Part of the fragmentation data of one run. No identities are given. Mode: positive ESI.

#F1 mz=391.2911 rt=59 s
strong (>30%): 149.0216 150.0293 261.9031 164.9206 269.7558 257.1482 365.2157
medium (5-30%): 287.9666 122.9793 262.3284 297.8616 294.8978 240.9001 320.8495
weak (<5%): 334.9493

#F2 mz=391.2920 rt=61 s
strong (>30%): 149.0211 191.0492 147.9666 93.0310 178.9050 250.8676 96.8629 167.9530 279.1924 315.1990
medium (5-30%): 150.0268 309.1577 324.8260

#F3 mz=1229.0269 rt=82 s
strong (>30%): 1206.0620 984.9120 979.5195 1091.8097 882.5323 536.8948 954.7803 760.9662 647.8824 543.7927 740.1812 1091.9611 1096.9382 741.7468 307.1526 986.8459 739.8455 889.8079

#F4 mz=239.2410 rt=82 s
strong (>30%): 178.9345 180.9823 196.9288 236.9503

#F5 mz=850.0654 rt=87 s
strong (>30%): 808.0059 675.9649 806.0750 639.6907 795.6719
medium (5-30%): 556.8274 635.9711 221.9563 376.9356 431.9473 490.3564 686.6940 252.8702 695.9879 809.0273 636.7794 410.8306 627.7364

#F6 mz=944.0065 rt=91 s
strong (>30%): 107.9691 601.6493 778.9577 443.9634 454.7130 771.8306 733.9771 902.0012 923.0858 597.7647 286.9070 476.8543 549.8283 566.9043 569.1955 668.0826
medium (5-30%): 814.2098 433.2181

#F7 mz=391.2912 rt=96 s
strong (>30%): 149.0238
medium (5-30%): 327.1618 252.9842 245.1227 276.9323 359.2308 219.0717 389.2404 50.0009 176.9329 220.0833 314.2069 150.9252
weak (<5%): 332.2393

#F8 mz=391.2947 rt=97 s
strong (>30%): 149.0225 150.0256 311.1660 327.1688 388.9857
medium (5-30%): 291.0243 178.9768 330.1781 389.0563

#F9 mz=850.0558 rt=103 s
strong (>30%): 808.0067
medium (5-30%): 234.9596 636.7793 675.9919 411.9244 413.2666 810.0068 583.9527 543.9869 618.6786 681.8572 660.6542 502.8457 404.3973 320.9278 808.9988 497.8462 721.8307

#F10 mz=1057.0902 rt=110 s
strong (>30%): 944.0026 136.0758 944.9596 943.9584
medium (5-30%): 136.0466 137.0754 946.0266 653.7722 772.9598 944.9167 945.0088 851.7059 414.2833 945.7123 430.9680 944.6292 939.9677 406.9634

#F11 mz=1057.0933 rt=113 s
strong (>30%): 943.9955 136.0753 944.9863 114.1072
medium (5-30%): 134.9670 227.0948 430.9514 140.0264 869.5370 137.0750 349.8810 546.2924 949.4922 288.9302 816.5349 944.3354 477.1111 882.9636

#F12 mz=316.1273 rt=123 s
strong (>30%): 260.0596 295.1096 163.1134
medium (5-30%): 255.1223 313.9459 205.1172 126.0083 105.0687

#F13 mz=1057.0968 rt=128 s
strong (>30%): 943.9882 136.0772
medium (5-30%): 107.9711 944.9968 1000.7042 132.1150 335.3118 780.7863 790.0062 702.7672 99.9090 575.6381 802.4852 649.7523 675.9921 440.9074 641.1514 597.7842

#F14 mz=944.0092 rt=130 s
strong (>30%): 943.9969 260.7319
medium (5-30%): 722.2428 692.0713 742.6569 481.4724 632.7079 858.1005 485.8143 622.0349 515.7589 665.7184 789.9895 426.8457 591.7945 902.0072 255.8890 648.9814

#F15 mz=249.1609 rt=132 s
strong (>30%): 136.0748
medium (5-30%): 101.9525 142.9120 208.9144 140.9180 182.8936

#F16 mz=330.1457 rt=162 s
strong (>30%): 171.0931 295.1987 128.0473 266.9129 136.1232 145.0806 182.9097 146.0555 166.0806 197.1038 157.0800 144.0779 129.0560 156.0738 270.8914
medium (5-30%): 168.0872 276.9192 130.1050

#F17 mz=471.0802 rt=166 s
strong (>30%): 203.0640 286.0155 296.0144 295.0091 204.0725 287.0118 285.0030 297.0065 145.0912
medium (5-30%): 324.2346 286.8128 328.8633 154.9421 205.0602 248.9203 175.0237 288.0092 289.0214

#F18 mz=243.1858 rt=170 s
strong (>30%): 102.0924 123.1189
medium (5-30%): 128.1073 123.0302 48.9970 134.9601 116.9309 54.0411 221.9891 65.9944 117.1074 130.0098 96.9826 141.1190 45.9031 184.1636 197.0992 182.9206

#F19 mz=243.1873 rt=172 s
strong (>30%): 102.0905 167.0694 65.0792 160.9524 95.0867
medium (5-30%): 132.9582 112.9873 157.0026 230.0374 123.1140 205.0830

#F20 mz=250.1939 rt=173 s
strong (>30%): 116.1082 145.0499 102.0910 123.1167 202.1089
medium (5-30%): 162.8442 55.0288 202.1277 102.1073 178.9263 204.1777 111.1145 117.1125 144.9847 216.9397 62.9518 156.1037 178.8891

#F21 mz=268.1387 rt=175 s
strong (>30%): 191.0846 189.0727
medium (5-30%): 190.0746 192.0866 195.0799 201.0728 244.9173 244.1827 163.0500 219.0792 211.8301 178.0755 145.0567 105.0199 89.8774 179.8941 131.0079 238.0820

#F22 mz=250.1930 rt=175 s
strong (>30%): 116.1079 102.0904 123.1185 124.1201
medium (5-30%): 129.0267 198.1820 109.0805 117.1070 123.0037 142.1208 162.0781 71.0330 103.1033 118.1132 120.0571 171.1017 129.9939 103.0305

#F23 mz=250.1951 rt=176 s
strong (>30%): 116.1091 102.0914 248.1705
medium (5-30%): 134.9786 142.1161 120.0583 166.9487 116.1467 123.1154 128.1105 202.1099 230.1615 173.0389 171.1043 183.9233 95.0849 234.9264 117.8603

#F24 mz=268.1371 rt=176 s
strong (>30%): 191.0842 219.0795 189.0697 237.0939 192.0867 190.0800
medium (5-30%): 238.0920 201.0693 229.0697 116.1059 202.0816 178.0782 239.1041 165.0712 151.0423 156.8905 167.0079 203.9390

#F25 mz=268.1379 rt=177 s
strong (>30%): 191.0847 190.0758 189.0700
medium (5-30%): 237.0926 219.0789 192.0891 160.8086 213.0804 155.0536 145.0518 242.8844 202.1103 238.1066 131.9138 229.0791 190.8926 123.1185 158.0619

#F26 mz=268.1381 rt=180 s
strong (>30%): 191.0856 190.0776
medium (5-30%): 219.0817 189.0693 192.0893 237.0906
weak (<5%): 220.0842 229.0824 218.0716

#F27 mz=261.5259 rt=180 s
strong (>30%): 102.0896 145.0485 123.1138 101.0262 148.0684 143.0953 134.9461 202.1056 253.9539 184.1716
medium (5-30%): 116.1074 142.1244 98.1049 146.0483 230.9803 99.0455 228.1277

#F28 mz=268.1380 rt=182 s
strong (>30%): 191.0857 190.0779
medium (5-30%): 189.0713 219.0807 192.0895 237.0930 201.0679
weak (<5%): 205.0641

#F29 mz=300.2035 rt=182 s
strong (>30%): 143.0945 123.1139 245.1378 144.0659 115.0452 151.0427 114.0349 216.1197
medium (5-30%): 160.0674 202.1052 128.1059 145.0490 119.9676 111.9174 126.0597 150.0659 159.0638 285.1737

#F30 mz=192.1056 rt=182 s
strong (>30%): 134.0587 192.1027 149.0842 181.0636 150.0902 174.0963
medium (5-30%): 106.0668 132.0807 168.0589 135.0690 107.0734 130.0619 131.0694 72.9989 152.1037 90.9105 131.0056 164.0783

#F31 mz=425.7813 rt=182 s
strong (>30%): 202.1060 184.1313 143.0977 123.1184 284.6857
medium (5-30%): 182.1004 237.0849 296.2118 285.2002 328.2321 285.8698 149.0266 284.1864 97.9118 104.0045 145.0490 245.1540 260.8542

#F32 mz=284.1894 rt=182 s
strong (>30%): 202.1074 145.0501 123.1179 99.0422 102.0911
medium (5-30%): 183.1063 245.1517 203.1297 93.0541 172.9105 101.0542 122.8690 128.1037 228.1217 214.9555 247.1524 75.0124 163.7955

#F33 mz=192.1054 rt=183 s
strong (>30%): 134.0605 192.1034 150.0921 106.0664
medium (5-30%): 149.0818 132.0813 107.0727 181.0774 164.0716 130.9851 51.9548 108.0560 182.0844 93.0733 121.1412 135.0611 105.0627 108.0850

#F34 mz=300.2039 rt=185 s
strong (>30%): 102.0916 145.0495 202.1099 123.1165 203.1136 216.1266 115.0410 184.0107
medium (5-30%): 88.9852 78.9056 171.1067 180.0302 159.0617 160.0648 100.0443 128.1061 95.0848 246.1239

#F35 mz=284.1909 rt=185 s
strong (>30%): 145.0468 164.9283 99.0475 202.1057 203.1097 102.9234 123.1162 146.0578 140.0334 205.1172
medium (5-30%): 243.0300 235.0787 241.0267 240.9989

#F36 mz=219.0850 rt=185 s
strong (>30%): 190.0783 189.0696 191.0873 67.0951 219.0827 135.0640 165.0686
medium (5-30%): 203.9502 76.9728 100.8642 166.9743 187.0485 213.0802

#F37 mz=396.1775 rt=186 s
strong (>30%): 189.0675 146.0222
medium (5-30%): 190.0624 120.0591 232.2130 128.9701 237.0909 332.2030 186.9205 189.1120 126.9685 298.9927 64.9315 128.9158 188.0870 216.1212 147.0216 201.0669

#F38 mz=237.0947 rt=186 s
strong (>30%): 191.0827
medium (5-30%): 189.0709 190.0761 77.0933 152.0545 165.0676 205.0658 216.9353 192.0870 156.9726 139.0599 200.0578 220.0743 168.9811 196.9341 109.0887 219.0775 150.0097

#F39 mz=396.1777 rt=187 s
strong (>30%): 189.0634 146.0227
medium (5-30%): 224.9850 118.0352 147.0247 116.8511 175.0051 205.0430 306.9324 179.0167 103.9496 139.9791 190.1040 346.8530 190.0728 329.1735 389.7830 276.9023

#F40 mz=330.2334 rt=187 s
strong (>30%): 116.1078
medium (5-30%): 117.1111 142.1204 179.0941 123.1160 156.1360 65.0760 98.9703 180.0650 115.0382 116.0694 311.1242 94.0667 95.0855 113.0212 121.1061 143.1262 211.9488

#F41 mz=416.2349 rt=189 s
strong (>30%): 202.1071 216.1257 123.1183 145.0480
medium (5-30%): 158.0819 159.0618 99.0482 110.0910 215.9137 217.1239 102.0913 160.0647 77.0568 242.1312 146.0532 203.1298 284.1832 104.0817

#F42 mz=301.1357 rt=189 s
strong (>30%): 184.0152 100.1142 123.1163 228.0370
medium (5-30%): 145.0471 172.1316 146.0508 194.1152 185.0289 60.9996 121.0645 168.9942 148.0830 142.9889 181.0626 268.9035 180.0311 251.0855

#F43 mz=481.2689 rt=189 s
strong (>30%): 481.2631 479.2569 280.1013 319.9983 404.6780
medium (5-30%): 206.1906 277.9669 166.1550 323.1498 309.3295 355.1949 375.2069 479.2133 359.8652 238.9550 117.8603

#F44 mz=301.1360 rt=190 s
strong (>30%): 184.0156 168.9929 186.0159
medium (5-30%): 142.9958 140.9988 100.1120 128.0112 180.0340 228.0392 126.0102 93.0579 185.0186 101.1170 158.0242 98.8910 100.0682 141.1212 99.0479

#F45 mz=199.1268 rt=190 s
strong (>30%): 171.0927 144.0782 183.0905 182.0807
medium (5-30%): 197.1096 157.0699 172.0934 45.9246 139.0600 145.0853 148.1240 126.9708 158.0824 130.9212 167.0708 142.0661 143.0642 174.9739

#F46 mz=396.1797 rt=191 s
strong (>30%): 189.0636 146.0235 147.0225 164.9871
medium (5-30%): 90.0113 180.9553 199.1328 172.0635 167.0669 145.0373 159.1772 181.9660 389.7477 132.9834 190.0662 318.0534 151.1527 201.9060

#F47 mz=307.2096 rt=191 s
strong (>30%): 145.0507 123.1190 116.1077 202.1086 115.0373 102.0871 216.1268 146.0554 156.0812 180.0782 124.1252 218.8538
medium (5-30%): 142.1193 169.0820 202.1521 298.1913 159.0592 179.0061

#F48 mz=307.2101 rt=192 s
strong (>30%): 116.1061 202.1083 123.1167 159.0615 99.0429 145.0481 82.0461 102.0961 259.1468
medium (5-30%): 46.9377 277.1642 81.9127 101.0242 165.0996 197.0040 212.8944 95.0869 158.9689

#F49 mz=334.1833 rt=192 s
strong (>30%): 120.0570
medium (5-30%): 123.1166 117.0018 145.0446 302.0013 122.0566 221.1298 148.0708 143.0905 97.9413 251.1799 115.0403 154.0613 123.1648

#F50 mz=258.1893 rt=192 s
strong (>30%): 159.0789 173.0971 175.1100 145.0661 133.0640 144.0540 130.0758 158.0707 131.0820 169.0769 107.0484 155.0831
medium (5-30%): 216.1390 184.1081 157.0677 91.0567 110.0930 129.0718

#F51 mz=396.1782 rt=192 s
strong (>30%): 189.0685 146.0230 208.1120
medium (5-30%): 135.0872 147.0256 396.1781 110.9341 145.0338 171.0495 76.0745 187.8005 223.0934 144.0515 183.0308 162.9762 190.0709 109.9677 189.9916

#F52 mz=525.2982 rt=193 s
strong (>30%): 166.1549 323.2175 423.4970 311.1276 334.7217 303.9170 342.9795 413.2466 411.8439 317.9364 499.0328 424.9646 417.2699 413.9347 402.8421

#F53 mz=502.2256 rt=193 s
strong (>30%): 298.0876 299.0908 189.1065 255.0484 256.0466 223.0942 269.0273 165.0766
medium (5-30%): 502.2187 189.7749 266.0606 458.1616 255.0811 121.1060 359.9630 222.0720 139.1680 211.0081

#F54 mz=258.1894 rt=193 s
strong (>30%): 158.0721 173.0959 159.0797 145.0648
medium (5-30%): 115.0516 141.0688 144.0584 175.1097 146.0706 133.0641 160.0771 202.1229 145.1002 147.0752 91.0568 131.0537 156.0963 130.0784

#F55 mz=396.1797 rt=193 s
strong (>30%): 189.0671 146.0217
medium (5-30%): 188.9130 190.0690 147.0290 158.9966 235.8761 249.9735 95.0073 141.1568 71.0045 106.0729 171.0549 90.0341 90.0567 136.9372 145.0351 234.1340

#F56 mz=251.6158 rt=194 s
strong (>30%): 222.0649 161.0724 207.0803 221.0548 189.0639 235.0668 223.0671 115.9623 209.0613 163.0552 234.9514 119.0626 203.1128 216.2005 189.1012 232.9447 169.9400 208.0697

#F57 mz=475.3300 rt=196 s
strong (>30%): 249.0867 239.0995 359.0160 368.8114 199.1553 290.9567 425.1781 143.0334 218.9158 226.0762 264.8651 340.4043 183.1090 473.7694 444.0685 413.2386 181.0813
medium (5-30%): 275.9959

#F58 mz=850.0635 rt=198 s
strong (>30%): 807.9932 339.9386 563.8813 616.8744 132.9882 408.8691 701.6188 584.9980 696.5039 603.1256 408.8973 731.7909 158.9616 575.1141 518.8607 697.9543
medium (5-30%): 524.8212 588.7782

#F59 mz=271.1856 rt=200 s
strong (>30%): 185.1187 199.1311 226.1564 184.1117 164.9770 155.0735 125.1007 213.1444 254.1539 102.1013 183.1010 168.0925 128.0002 181.0921 171.1173 197.1160 212.1349 166.0730

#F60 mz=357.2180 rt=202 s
strong (>30%): 216.1219 115.0347 202.1124 123.1172 145.0495 185.1048 70.0718 156.1162 218.0863 198.9870 159.0648 319.7991 110.0994 143.0978
medium (5-30%): 205.0662 144.1019 162.0782 324.2155

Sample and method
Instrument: maXis
Run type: standard
Extract: methanol
Dose: 10 µM
Data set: NIH Pharmacologically Active Library
Accession: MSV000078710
